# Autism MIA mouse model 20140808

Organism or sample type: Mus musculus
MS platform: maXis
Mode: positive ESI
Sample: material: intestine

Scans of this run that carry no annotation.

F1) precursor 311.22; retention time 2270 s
67.20 [20],
101.80 [14],
142.27 [16],
163.11 [31],
171.16 [18],
207.14 [25],
238.12 [18],
290.93 [6],
292.22 [18],
293.37 [14],
299.13 [25],
301.82 [20],
309.13 [53],
309.21 [15],
309.27 [21],
311.22 [100],
311.27 [31]

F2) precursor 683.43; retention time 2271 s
124.94 [23],
184.07 [21],
222.15 [22],
246.14 [28],
271.16 [23],
294.16 [21],
296.12 [19],
409.26 [21],
436.27 [26],
439.35 [19],
466.25 [25],
473.33 [21],
487.28 [31],
501.36 [21],
533.34 [21],
539.34 [21],
546.35 [50],
546.64 [22],
547.36 [20],
618.45 [20],
649.49 [19],
683.43 [100]

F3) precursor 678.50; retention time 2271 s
106.85 [24],
144.42 [29],
184.08 [100],
191.13 [24],
202.10 [21],
221.05 [27],
282.37 [25],
291.28 [25],
317.19 [31],
349.22 [20],
399.25 [23],
402.25 [22],
467.81 [21],
483.36 [25],
487.28 [44],
488.26 [20],
546.35 [91],
632.50 [28],
661.47 [25],
675.46 [20],
676.41 [21],
678.50 [52]

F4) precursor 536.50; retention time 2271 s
144.08 [33],
152.07 [31],
210.18 [34],
225.14 [47],
227.99 [33],
253.14 [33],
254.13 [32],
263.64 [31],
264.27 [100],
264.85 [34],
265.27 [57],
267.00 [35],
272.27 [35],
297.13 [45],
299.14 [35],
342.20 [31],
355.08 [44],
399.18 [35],
522.30 [32],
534.80 [37],
536.22 [33],
536.81 [34]

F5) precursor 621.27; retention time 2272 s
104.11 [29],
269.24 [23],
279.16 [23],
309.12 [34],
309.15 [44],
323.13 [32],
324.13 [25],
336.13 [27],
353.16 [22],
411.29 [25],
444.32 [25],
488.33 [33],
526.33 [28],
536.53 [27],
546.37 [27],
618.38 [38],
619.25 [25],
619.42 [24],
619.48 [25],
621.27 [100],
621.31 [49],
621.41 [32]

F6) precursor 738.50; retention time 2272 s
109.97 [30],
146.98 [25],
147.10 [24],
149.11 [25],
151.15 [29],
177.11 [25],
184.07 [83],
185.08 [36],
215.64 [27],
312.21 [28],
313.27 [64],
367.28 [28],
575.48 [24],
575.51 [51],
599.50 [100],
600.51 [65],
601.52 [61],
734.53 [32],
735.56 [50],
736.52 [39],
736.57 [28],
738.50 [52]

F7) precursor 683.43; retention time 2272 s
146.98 [26],
153.06 [29],
185.12 [27],
255.15 [42],
267.18 [31],
287.08 [26],
289.69 [29],
393.29 [32],
398.21 [41],
487.28 [45],
501.40 [27],
520.24 [29],
546.34 [55],
546.38 [35],
562.38 [27],
582.91 [24],
649.45 [30],
671.96 [23],
680.46 [28],
681.48 [28],
683.21 [25],
683.45 [100]

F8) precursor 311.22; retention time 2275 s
47.66 [11],
56.42 [3],
220.10 [16],
266.27 [9],
273.17 [14],
309.14 [37],
311.22 [100]

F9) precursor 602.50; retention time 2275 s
126.98 [36],
149.14 [37],
179.18 [40],
184.07 [53],
224.10 [47],
262.05 [37],
266.12 [51],
271.14 [39],
281.14 [39],
312.29 [41],
313.16 [98],
314.16 [100],
316.16 [35],
363.21 [39],
438.32 [49],
598.90 [43],
599.13 [42],
599.29 [47],
599.41 [79],
600.52 [39],
602.39 [35],
602.51 [53]

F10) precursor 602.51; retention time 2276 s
106.91 [38],
118.08 [33],
138.03 [50],
253.09 [34],
280.28 [53],
285.16 [30],
299.16 [30],
303.18 [33],
312.27 [36],
313.16 [95],
314.15 [42],
314.20 [29],
317.18 [31],
363.22 [30],
447.36 [33],
465.20 [32],
512.11 [42],
536.33 [32],
579.51 [34],
600.38 [29],
600.43 [48],
602.51 [100]

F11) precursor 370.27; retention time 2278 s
61.00 [26],
85.50 [16],
168.69 [19],
217.54 [15],
267.03 [23],
292.05 [14],
302.17 [19],
311.24 [22],
312.18 [17],
328.08 [18],
329.25 [11],
329.28 [18],
330.76 [15],
350.18 [24],
352.27 [17],
360.15 [22],
367.24 [18],
368.26 [22],
368.42 [19],
368.45 [19],
370.27 [100],
370.39 [15]

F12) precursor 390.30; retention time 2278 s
94.38 [45],
100.76 [27],
131.09 [51],
132.22 [25],
149.03 [92],
169.02 [36],
208.09 [38],
226.04 [48],
228.73 [33],
273.97 [42],
281.62 [19],
315.35 [32],
333.25 [43],
349.91 [35],
370.30 [36],
387.22 [41],
388.39 [27],
390.23 [57],
390.29 [100],
390.35 [39]

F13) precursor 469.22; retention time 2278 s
97.20 [27],
122.07 [30],
201.02 [21],
242.13 [33],
353.28 [27],
383.29 [26],
397.20 [26],
405.21 [22],
423.29 [27],
432.26 [22],
451.41 [19],
465.31 [28],
466.32 [26],
466.51 [18],
467.21 [33],
467.27 [34],
467.28 [20],
467.36 [32],
468.82 [29],
469.22 [100],
469.31 [56],
469.37 [19]

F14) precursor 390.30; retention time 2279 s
111.04 [25],
130.06 [18],
132.41 [30],
148.77 [23],
149.03 [24],
189.47 [19],
223.08 [21],
260.47 [22],
268.95 [25],
298.77 [22],
319.31 [19],
321.18 [18],
326.41 [22],
347.21 [20],
349.07 [21],
349.27 [17],
364.44 [19],
370.26 [19],
371.24 [20],
387.26 [26],
390.30 [100],
390.36 [22]

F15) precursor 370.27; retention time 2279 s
67.18 [12],
126.43 [17],
156.54 [13],
157.21 [13],
159.12 [18],
165.16 [12],
190.13 [17],
219.18 [16],
256.14 [15],
283.17 [11],
289.04 [14],
298.70 [13],
311.29 [15],
314.32 [11],
323.14 [12],
323.22 [12],
329.25 [20],
331.24 [11],
333.28 [16],
368.28 [24],
368.31 [15],
370.27 [100]

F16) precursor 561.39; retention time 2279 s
184.08 [14],
231.11 [13],
250.25 [14],
262.24 [13],
262.27 [31],
263.26 [17],
355.19 [15],
423.31 [16],
424.30 [15],
441.33 [13],
463.95 [13],
482.01 [16],
501.41 [13],
519.30 [14],
540.52 [13],
546.53 [29],
559.29 [17],
559.37 [37],
559.49 [16],
561.25 [13],
561.39 [100],
561.50 [24]

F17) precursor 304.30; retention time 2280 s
62.20 [14],
63.01 [3],
91.07 [28],
92.06 [28],
102.11 [16],
113.26 [14],
126.68 [18],
134.12 [25],
153.01 [19],
178.47 [15],
205.10 [18],
212.24 [18],
228.91 [19],
255.05 [20],
260.94 [21],
290.41 [11],
300.46 [10],
302.20 [17],
302.27 [11],
304.15 [12],
304.23 [21],
304.30 [100]

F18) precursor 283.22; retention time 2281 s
81.73 [17],
117.09 [22],
135.11 [21],
145.27 [23],
154.26 [16],
171.14 [24],
186.12 [18],
194.10 [21],
196.63 [16],
197.35 [25],
197.54 [7],
238.16 [28],
239.17 [20],
241.18 [24],
243.04 [11],
243.06 [18],
243.33 [16],
252.24 [16],
269.13 [28],
281.15 [27],
283.16 [17],
283.22 [100]

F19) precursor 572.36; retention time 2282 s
104.11 [18],
142.94 [18],
155.14 [16],
177.11 [20],
213.43 [20],
237.11 [18],
243.70 [27],
265.15 [16],
270.24 [19],
305.23 [18],
312.53 [21],
494.31 [20],
513.30 [26],
513.36 [17],
553.23 [17],
568.53 [18],
568.88 [26],
569.33 [40],
569.35 [28],
570.32 [27],
570.35 [22],
572.36 [100]

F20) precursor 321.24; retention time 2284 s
112.12 [12],
124.08 [24],
151.10 [21],
159.08 [22],
289.16 [18],
318.44 [12],
319.13 [9],
319.22 [39],
319.39 [5],
319.64 [8],
319.72 [7],
321.14 [18],
321.24 [100]

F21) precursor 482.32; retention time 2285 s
83.97 [26],
96.08 [18],
98.99 [17],
108.50 [16],
140.19 [17],
163.08 [22],
242.56 [19],
244.51 [20],
285.42 [17],
310.31 [54],
333.38 [17],
341.30 [100],
342.31 [63],
343.22 [18],
366.26 [20],
414.11 [17],
421.27 [31],
464.31 [31],
465.30 [20],
465.32 [20],
479.40 [17],
482.32 [64]

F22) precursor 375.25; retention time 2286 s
128.15 [5],
141.09 [7],
147.74 [5],
153.94 [7],
247.49 [8],
248.65 [6],
257.19 [8],
294.63 [8],
310.31 [5],
311.26 [5],
329.24 [8],
346.24 [6],
347.55 [7],
351.49 [6],
357.28 [4],
359.24 [6],
361.20 [7],
373.22 [4],
375.04 [6],
375.18 [4],
375.25 [100],
375.62 [3]

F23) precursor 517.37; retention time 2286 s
51.19 [9],
214.09 [11],
220.12 [11],
313.45 [14],
315.19 [9],
319.40 [12],
394.19 [13],
436.42 [12],
447.33 [13],
462.29 [11],
473.29 [13],
500.32 [21],
503.14 [11],
511.31 [12],
514.56 [9],
514.82 [11],
515.24 [14],
515.36 [10],
515.43 [12],
517.37 [100],
517.46 [10],
517.50 [12]

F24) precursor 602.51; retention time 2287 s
131.08 [33],
184.08 [36],
265.27 [30],
281.16 [43],
296.20 [28],
305.20 [31],
314.31 [38],
329.28 [27],
349.20 [30],
379.34 [36],
381.31 [28],
462.34 [30],
500.41 [33],
506.33 [30],
517.70 [28],
542.48 [27],
599.38 [28],
599.47 [32],
600.34 [30],
600.51 [51],
602.40 [28],
602.51 [100]

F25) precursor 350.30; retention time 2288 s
66.90 [17],
67.70 [13],
79.00 [14],
82.36 [11],
111.20 [10],
150.09 [13],
165.11 [11],
166.12 [14],
180.09 [10],
194.12 [16],
195.12 [12],
213.11 [12],
217.05 [10],
254.67 [11],
269.26 [10],
270.61 [11],
304.26 [11],
347.27 [12],
350.18 [14],
350.31 [100],
350.35 [10],
350.38 [12]

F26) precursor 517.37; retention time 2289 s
77.78 [12],
184.07 [16],
223.06 [17],
232.94 [11],
235.14 [12],
300.75 [9],
371.69 [13],
439.31 [11],
461.27 [9],
461.34 [9],
469.34 [9],
478.99 [12],
480.53 [9],
512.09 [8],
514.26 [14],
514.33 [12],
515.29 [16],
515.35 [22],
517.26 [18],
517.31 [16],
517.37 [100],
517.48 [13]

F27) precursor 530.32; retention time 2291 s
106.11 [20],
120.96 [24],
159.06 [26],
176.99 [19],
264.27 [21],
288.16 [19],
333.23 [21],
367.32 [46],
367.44 [22],
385.17 [23],
432.38 [23],
469.60 [24],
470.28 [19],
487.28 [32],
489.08 [25],
504.62 [22],
513.41 [21],
527.38 [35],
528.40 [22],
528.81 [25],
530.22 [20],
530.32 [100]

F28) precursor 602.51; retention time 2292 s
131.15 [42],
184.08 [46],
192.10 [52],
201.00 [47],
226.95 [48],
240.93 [37],
255.12 [35],
264.27 [35],
270.16 [42],
298.21 [38],
445.52 [33],
450.26 [50],
488.21 [53],
543.38 [41],
543.52 [43],
599.43 [37],
599.48 [40],
600.37 [83],
600.47 [36],
602.41 [45],
602.51 [100],
602.66 [38]

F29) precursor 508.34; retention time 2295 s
135.12 [18],
140.15 [16],
155.01 [13],
155.07 [14],
220.48 [14],
333.24 [14],
337.32 [17],
367.32 [100],
368.33 [29],
438.23 [14],
461.28 [17],
462.31 [16],
469.34 [14],
490.32 [30],
491.33 [21],
491.38 [15],
491.73 [17],
505.25 [17],
505.32 [22],
505.35 [15],
508.33 [72],
508.38 [17]

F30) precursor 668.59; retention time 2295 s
110.11 [13],
133.09 [12],
146.99 [12],
153.00 [14],
268.94 [13],
311.29 [14],
317.70 [13],
323.13 [14],
383.23 [11],
465.07 [12],
467.42 [14],
487.21 [12],
511.81 [14],
572.37 [11],
573.38 [11],
577.36 [16],
665.56 [13],
666.43 [12],
666.48 [12],
666.64 [15],
668.48 [12],
668.60 [100]
